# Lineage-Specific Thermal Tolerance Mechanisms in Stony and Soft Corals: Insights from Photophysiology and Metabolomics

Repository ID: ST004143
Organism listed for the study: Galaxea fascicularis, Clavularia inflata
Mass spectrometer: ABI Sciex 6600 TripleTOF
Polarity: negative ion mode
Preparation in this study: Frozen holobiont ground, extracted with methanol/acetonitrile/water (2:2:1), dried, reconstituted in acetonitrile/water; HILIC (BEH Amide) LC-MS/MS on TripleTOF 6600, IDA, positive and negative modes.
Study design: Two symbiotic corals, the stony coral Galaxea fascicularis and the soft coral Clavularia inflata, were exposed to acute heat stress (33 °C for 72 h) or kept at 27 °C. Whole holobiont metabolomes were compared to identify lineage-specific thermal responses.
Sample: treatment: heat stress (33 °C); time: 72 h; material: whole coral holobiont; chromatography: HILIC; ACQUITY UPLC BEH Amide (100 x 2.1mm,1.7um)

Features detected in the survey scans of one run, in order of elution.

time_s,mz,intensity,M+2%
278,103.015,2.5e6,-
278,283.130,1.2e6,-
278,244.998,5.5e5,-
279,82.041,5.0e6,-
279,98.025,3.1e6,-
279,401.043,5.1e5,-
280,218.104,8.8e5,-
280,79.030,5.0e6,-
280,112.015,3.5e6,-
280,82.030,3.3e6,-
280,90.010,2.7e6,-
280,124.052,2.6e6,-
280,120.057,2.0e6,-
280,178.044,1.4e6,-
281,116.025,4.6e6,-
281,276.966,6.7e5,-
282,116.929,3.3e6,-
284,315.039,3.2e6,-
284,109.041,2.5e6,-
284,140.010,7.0e5,-
285,227.006,2.2e6,-
285,134.895,6.6e5,-
286,116.929,3.9e6,-
286,93.046,5.1e5,-
286,82.041,4.9e6,-
287,112.015,3.3e6,-
287,194.906,2.1e6,-
287,341.021,6.2e5,-
288,106.041,8.2e6,-
288,185.022,2.7e6,-
288,89.015,2.6e6,-
289,116.025,4.6e6,-
289,210.026,6.0e5,-
290,87.020,4.3e6,-
290,82.030,3.2e6,-
290,79.957,1.4e6,-
290,162.041,7.2e6,-
290,132.030,1.3e6,-
290,155.046,6.5e5,-
290,152.047,6.5e5,-
291,144.067,8.3e6,-
291,82.041,5.0e6,-
291,71.014,4.3e6,-
291,98.025,3.0e6,-
291,124.052,2.3e6,-
291,114.020,1.9e6,-
291,173.057,1.4e6,-
291,458.083,9.7e5,-
291,640.243,7.7e5,-
291,442.106,7.4e5,-
291,382.097,5.4e5,-
291,317.049,5.1e5,-
292,158.046,3.9e6,-
292,112.015,3.6e6,-
292,206.049,2.8e6,-
292,229.003,1.8e6,-
292,142.051,8.4e5,-
292,481.166,6.4e5,-
292,557.152,6.0e5,-
292,185.058,5.6e5,-
292,185.031,5.2e5,-
292,161.046,6.1e6,-
292,169.062,2.1e6,-
292,316.071,1.6e6,-
292,312.094,1.2e6,-
292,241.003,7.0e5,-
292,324.094,5.3e5,-
293,87.020,4.3e6,-
293,213.026,3.3e6,-
293,399.162,2.2e6,-
293,228.073,1.1e6,-
294,300.094,9.4e6,-
294,158.082,8.3e6,-
294,71.014,8.1e6,-
294,147.030,6.6e6,-
294,204.088,3.8e6,-
294,98.025,3.2e6,-
294,306.119,2.9e6,-
294,207.051,1.8e6,-
294,377.193,1.6e6,-
294,205.083,1.1e6,-
294,230.103,1.1e6,-
294,219.101,9.8e5,-
294,126.020,6.8e5,-
294,114.092,6.4e5,-
294,192.034,5.9e5,-
294,193.035,7.5e6,-
294,175.025,3.3e6,-
294,657.321,1.4e6,24
294,99.009,1.2e6,-
294,165.041,1.2e6,-
294,73.029,1.1e6,-
294,411.162,8.2e5,-
294,220.083,8.1e5,-
294,328.071,7.7e5,-
294,209.058,6.0e5,-
294,215.023,5.3e5,-
294,162.049,5.2e5,-
295,302.091,1.3e6,-
296,194.059,8.7e6,-
296,71.014,6.0e6,-
296,215.033,2.6e6,-
296,89.014,2.3e6,-
296,301.096,1.9e6,-
296,155.002,9.5e5,-
296,99.020,9.9e6,-
296,90.010,2.9e6,-
296,481.165,6.8e5,-
296,327.094,5.9e5,-
296,283.079,5.3e5,-
297,98.025,3.8e6,-
297,82.030,3.2e6,-
297,233.114,1.8e6,-
297,382.097,6.6e5,-
297,541.174,6.2e5,-
298,87.020,4.8e6,-
298,211.098,4.2e6,-
298,156.030,3.8e6,-
298,167.108,3.4e6,-
298,116.035,1.7e6,-
298,442.106,9.7e5,34
298,458.083,8.5e5,-
298,146.046,6.6e6,-
298,215.129,9.2e5,-
299,367.105,7.7e6,4
299,144.030,3.5e6,-
299,366.109,1.9e6,-
300,303.156,6.9e5,-
300,365.090,5.8e5,-
300,176.057,8.5e6,-
300,101.024,4.9e6,-
300,112.015,3.4e6,-
300,89.015,2.1e6,-
300,444.068,1.2e6,-
300,324.130,5.8e5,-
300,368.081,5.6e5,-
301,286.078,3.3e6,15
301,302.056,1.5e6,-
301,243.992,9.8e5,-
301,269.063,6.9e5,-
301,428.090,6.1e5,-
302,667.140,4.4e6,-
302,179.056,9.1e5,-
302,482.169,8.7e5,-
302,112.040,7.3e5,-
302,253.093,8.3e6,-
302,294.120,8.2e6,-
302,330.096,2.9e6,-
302,441.142,2.4e6,-
302,215.033,2.2e6,-
302,289.070,1.4e6,-
302,357.115,1.3e6,-
302,113.024,1.2e6,-
302,332.093,9.6e5,-
302,313.114,9.4e5,-
302,440.146,5.9e5,-
302,188.021,5.4e5,-
303,82.030,3.3e6,-
303,145.014,2.3e6,-
303,116.072,9.9e5,-
303,217.030,6.9e5,-
303,278.981,5.4e5,-
304,87.009,2.9e6,-
304,258.029,6.2e5,-
304,301.177,1.6e6,-
304,227.140,7.5e5,-
305,99.020,9.4e6,-
305,106.041,7.6e6,-
305,79.030,5.4e6,-
306,116.929,3.4e6,-
306,162.041,1.9e6,-
306,133.992,8.0e5,-
306,177.982,6.2e5,-
306,419.156,7.3e5,-
307,87.020,4.8e6,-
307,116.929,3.4e6,-
308,99.020,9.5e6,-
309,102.056,5.4e5,-
309,181.072,4.1e6,-
309,114.056,1.1e6,-
309,369.121,8.8e5,-
309,304.034,6.1e5,-
310,127.051,3.0e6,-
310,314.121,2.1e6,13
310,254.112,1.9e6,-
310,330.098,1.6e6,-
310,367.208,8.4e5,-
310,472.110,6.7e5,-
310,396.124,6.3e5,-
310,209.042,6.3e5,-
310,427.216,5.8e5,-
311,315.039,1.8e6,-
311,105.019,8.9e5,-
311,197.808,5.8e6,-
311,195.811,4.5e6,-
311,331.071,4.0e6,-
311,199.805,2.8e6,-
311,124.052,2.3e6,-
311,182.032,9.3e5,-
311,167.021,6.6e5,-
